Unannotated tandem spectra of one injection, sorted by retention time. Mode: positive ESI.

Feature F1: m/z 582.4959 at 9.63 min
abundant (>30%): 285.2796 | less abundant (10-30%): 565.4650,431.3725,329.3060,286.2827 | low abundance (<10%): 582.4874,578.3743,566.4709,515.2591,507.4212,501.3824,471.3290,463.3207,435.2317,432.3761,421.2407,414.2612,391.3419,377.2147,373.3366,371.1633,333.1891,330.3093,315.2932,287.2852,266.0769,257.2458,253.0248

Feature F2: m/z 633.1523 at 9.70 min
abundant (>30%): 633.1523 | low abundance (<10%): 631.4774,371.1021,357.0685,356.0714,355.0707

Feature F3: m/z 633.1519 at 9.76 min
abundant (>30%): 633.1518 | low abundance (<10%): 631.4767,372.1025,358.0695,357.0687,356.0718,355.0702

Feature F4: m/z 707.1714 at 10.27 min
abundant (>30%): 707.1718 | low abundance (<10%): 704.5390,703.5350,356.0710,355.0706

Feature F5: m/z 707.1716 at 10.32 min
abundant (>30%): 707.1715 | low abundance (<10%): 704.5378,703.5350,362.9266,357.0695,356.0720,355.0712

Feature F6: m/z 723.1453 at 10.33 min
abundant (>30%): 723.1435,685.4352 | low abundance (<10%): 720.5676,720.5237,719.5479,719.5302,719.3934,718.5522,686.4431,630.9044,607.3973,468.8278,447.9038,397.2714,379.9189,378.9015,373.0286,372.0283,362.9271,324.0022,314.9720,311.9332,292.9535,286.1225,270.9785,265.9618,256.9647,252.8753

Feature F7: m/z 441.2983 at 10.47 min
abundant (>30%): 441.2992 | low abundance (<10%): 439.3438,439.3023,438.4052,437.3950,415.2331,399.2635,385.1773,371.1607,321.2422,316.1612,315.1579,237.0526

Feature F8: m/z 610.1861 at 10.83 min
abundant (>30%): 356.0714,355.0710 | less abundant (10-30%): 357.0688,281.0514 | low abundance (<10%): 415.0370,400.9860,299.0626,285.0104,282.0523,266.9998

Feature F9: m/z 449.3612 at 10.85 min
abundant (>30%): 449.3608 | less abundant (10-30%): 447.2937 | low abundance (<10%): 447.3430,446.3030,445.3382,445.3134,385.1801,337.2362,325.0138

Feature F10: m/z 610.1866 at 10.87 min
abundant (>30%): 355.0712 | less abundant (10-30%): 357.0688,356.0716,281.0518 | low abundance (<10%): 415.0375,400.9857,358.0682,299.0628,285.0099,266.9999

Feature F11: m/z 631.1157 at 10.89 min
abundant (>30%): 631.1147 | less abundant (10-30%): 629.0991,628.7609 | low abundance (<10%): 629.5045,629.4315,629.1741,468.3162,467.8099,467.3107,415.2526,380.2439,355.0698,290.9523,268.0051

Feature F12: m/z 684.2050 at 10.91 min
abundant (>30%): 430.0903,429.0901,359.0297,355.0711,341.0184 | less abundant (10-30%): 431.0875,357.0701,356.0712,281.0518 | low abundance (<10%): 684.2031,489.0556,475.0029,432.0892,418.9951,415.0372,400.9849,371.1012,361.0287,360.0296,343.0169,342.0199,299.0624,295.1043,285.0110,266.9998

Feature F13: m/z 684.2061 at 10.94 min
abundant (>30%): 430.0907,429.0902,359.0297,355.0712,341.0189 | less abundant (10-30%): 431.0886,356.0716,342.0194,281.0517 | low abundance (<10%): 684.2047,489.0565,432.0868,400.9866,361.0264,360.0305,357.0688,343.0164,299.0628,295.1044,285.0101,266.9996

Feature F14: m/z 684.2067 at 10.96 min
abundant (>30%): 430.0904,429.0903,359.0296,355.0714,341.0189 | less abundant (10-30%): 431.0886,360.0302,356.0718,342.0186,281.0520 | low abundance (<10%): 684.2056,489.0572,475.0047,432.0879,400.9854,371.1019,361.0285,357.0685,343.0155,299.0620,295.1041,285.0114,282.0516,266.9995

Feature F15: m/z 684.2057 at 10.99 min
abundant (>30%): 430.0910,429.0903,359.0297,355.0712,341.0187 | less abundant (10-30%): 431.0885,357.0690,356.0718,342.0192,281.0514 | low abundance (<10%): 684.2045,489.0554,432.0900,400.9841,361.0263,360.0301,343.0160,299.0630,295.1047,285.0092,282.0537,267.0002

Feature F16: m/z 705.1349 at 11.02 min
abundant (>30%): 705.1352 | low abundance (<10%): 702.5760,579.2568,498.9024,450.9686,436.8246,431.9440,430.9130,373.0376,362.9280,304.9729,300.9881,299.9596,295.9749,294.9390,270.9734

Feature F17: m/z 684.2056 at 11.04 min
abundant (>30%): 430.0907,429.0902,359.0299,355.0713,341.0189 | less abundant (10-30%): 431.0881,360.0300,357.0691,356.0709,343.0160,281.0520 | low abundance (<10%): 684.2031,489.0547,432.0879,418.9984,400.9855,361.0278,342.0194,299.0624,295.1036,285.0106,267.0001

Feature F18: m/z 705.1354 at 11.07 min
abundant (>30%): 705.1348 | less abundant (10-30%): 362.9271 | low abundance (<10%): 701.5313,430.9144,363.9607,363.9321,333.9494,309.9873,304.9706,295.9742,294.9411,265.9645,256.9615

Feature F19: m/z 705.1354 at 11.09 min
abundant (>30%): 705.1351 | less abundant (10-30%): 362.9271 | low abundance (<10%): 703.5433,703.4973,703.1698,701.5542,701.4925,639.3925,635.4653,474.9960,431.9097,430.9148,420.8909,373.0281,364.9355,363.9308,309.9886,300.9881,295.9732,294.9403,265.9632,256.9624

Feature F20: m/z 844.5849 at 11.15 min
abundant (>30%): 844.5851 | less abundant (10-30%): 776.5668 | low abundance (<10%): 795.5451,778.5751,777.5698,737.5035,680.4657,679.4591,651.8652,634.8803,621.4196,583.8776,563.3792,498.9011,447.9064,447.2934,439.8761,437.8763,431.9176,430.9141,420.8876,389.2524,379.9164,373.0279,372.0309,363.9318,362.9276,270.9782

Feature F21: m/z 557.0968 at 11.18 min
abundant (>30%): 557.0956 | low abundance (<10%): 555.4615,554.4846,554.4512,553.8858,553.4793,553.4466,525.8217,407.8700,385.1788,371.2273,362.9285,352.8983,270.9840,254.9482

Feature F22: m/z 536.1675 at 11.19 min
abundant (>30%): 415.0377,299.0626,281.0520 | less abundant (10-30%): 416.0385,300.0632,282.0527 | low abundance (<10%): 503.1081,417.0355,359.0297,344.9771,341.0184,326.9665,301.0605,283.0497,265.0207

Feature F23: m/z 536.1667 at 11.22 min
abundant (>30%): 415.0376,299.0625,281.0519 | less abundant (10-30%): 416.0379,300.0627,282.0523 | low abundance (<10%): 503.1085,417.0357,359.0291,344.9767,341.0183,326.9665,301.0600,283.0497,265.0203

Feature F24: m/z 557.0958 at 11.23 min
abundant (>30%): 557.0947 | low abundance (<10%): 555.4534,554.4797,553.4760,422.8838,352.8951,339.2526,320.8614,270.9789,254.9456

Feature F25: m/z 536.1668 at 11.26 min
abundant (>30%): 415.0376,299.0625,281.0517 | less abundant (10-30%): 416.0374,359.0293,326.9662,300.0628,283.0496,282.0525 | low abundance (<10%): 504.1090,503.1077,417.0356,345.9766,344.9771,342.0183,341.0182,301.0602

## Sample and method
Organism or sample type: Fungus (unidentified, possibly Aspergillus)
Sample: setting: brine lake
Repository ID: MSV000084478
